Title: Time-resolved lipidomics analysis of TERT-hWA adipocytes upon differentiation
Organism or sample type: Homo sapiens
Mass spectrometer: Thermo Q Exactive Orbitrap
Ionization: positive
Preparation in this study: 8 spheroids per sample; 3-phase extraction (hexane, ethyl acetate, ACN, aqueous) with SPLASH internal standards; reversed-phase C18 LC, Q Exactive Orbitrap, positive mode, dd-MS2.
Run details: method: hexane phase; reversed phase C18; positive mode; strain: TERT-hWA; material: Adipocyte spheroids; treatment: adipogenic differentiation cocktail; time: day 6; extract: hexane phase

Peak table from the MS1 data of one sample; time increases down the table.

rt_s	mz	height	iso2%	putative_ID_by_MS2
559	616.4370	3.7e6	10
559	571.3790	3.6e6	9
559	588.4058	9.7e5	-
559	593.3610	6.4e5	-
559	609.3350	6.4e5	-
562	547.4003	4.1e6	9
562	569.3821	2.9e6	-
562	592.4581	2.0e6	8
562	585.3561	7.5e5	-
562	738.5231	4.5e5	13
562	647.4233	3.5e5	-
564	700.2352	3.6e5	47
572	536.1665	2.3e6	31
602	514.3087	1.5e6	8
602	1070.6524	5.3e5	27
602	513.3010	3.3e5	-
602	1047.5765	3.2e5	-
602	1042.6213	3.0e5	-
602	1063.5506	2.7e5	33
610	301.1414	6.2e5	-
610	335.1257	2.9e5	-
615	571.3791	1.5e6	9
615	616.4371	6.6e5	-
615	509.5051	5.2e5	7	C32H65N2O2+
615	588.4058	5.1e5	-
615	553.4238	3.0e5	-
620	658.5203	1.6e6	12
620	630.4891	8.4e5	-
620	376.3959	7.0e5	-
620	393.3155	5.4e5	-
623	531.4418	5.4e5	-
626	513.3714	1.1e6	-
626	492.4421	5.4e5	-	C31H58NO3+
626	497.3974	4.8e5	-
626	369.3520	3.1e5	-
626	576.4996	2.7e5	-
631	587.4652	2.3e6	-	C35H64NaO5+
631	582.5097	1.7e6	-	DG 32:2, C35H64O5 [M+NH4]+
631	603.4390	4.8e5	-
631	561.4497	3.6e5	-
634	608.5258	3.6e5	-
636	563.4671	8.1e5	-	C35H63O5+
639	663.4540	1.6e8	11	Tris(2,4-di-tert-butylphenyl)phosphate, C42H63O4P [M+H]+
639	680.4801	1.4e8	11
639	708.5112	6.4e7	12
639	685.4351	2.2e7	11
639	764.5737	1.6e7	15
639	723.5100	6.8e6	15
639	750.5579	5.8e6	15
639	736.5423	3.5e6	13
639	694.4957	2.4e6	14
639	726.4616	2.0e6	13
639	778.5905	1.1e6	19
639	824.5222	8.6e5	16
639	753.4233	7.3e5	12
639	792.6056	5.0e5	18
639	745.4911	3.8e5	-
639	607.3905	3.6e5	-
642	663.5126	1.0e6	-
642	722.5274	9.5e5	-
642	680.5407	9.2e5	-
642	680.5286	7.2e5	-
642	750.5241	3.9e5	-
642	680.5584	2.9e5	-
642	708.5624	2.8e5	-
644	610.1845	7.2e6	37
644	701.4094	4.0e6	15
658	629.4569	5.4e5	-
663	731.4675	4.1e5	13
666	537.3958	4.7e5	-
666	532.4405	2.8e5	-
669	560.5024	8.5e5	-
669	538.5205	7.4e5	-	Cer 34:1;O2, C34H67NO3 [M+H]+
679	741.5651	3.3e5	13
679	736.6096	3.0e5	27	C44H82NO7+
682	520.4736	3.1e5	-	Cer 33:3;O2, C33H61NO3 [M+H]+
695	715.4729	3.4e5	-
695	634.5413	2.7e5	-
703	537.5360	1.5e7	7
703	559.5178	7.3e6	7
703	582.5937	5.9e6	8
703	575.4916	6.8e5	9
706	638.6563	7.6e5	9
706	624.6407	2.8e5	-
712	684.2034	7.5e6	48
712	632.5042	2.6e6	12
712	660.5353	1.5e6	13
712	653.4335	1.2e6	13
712	637.4594	5.7e5	11
714	615.4970	1.1e6	10
714	610.5412	9.5e5	-
714	631.4703	2.9e5	-
720	722.5149	2.7e6	15
720	727.4700	1.9e6	15
720	750.5460	1.5e6	16
720	584.5257	6.2e5	-	DG 32:1, C35H66O5 [M+NH4]+
720	743.4440	6.1e5	22
720	705.4881	5.7e5	15
722	589.4810	9.8e5	9
722	679.4317	6.8e5	11
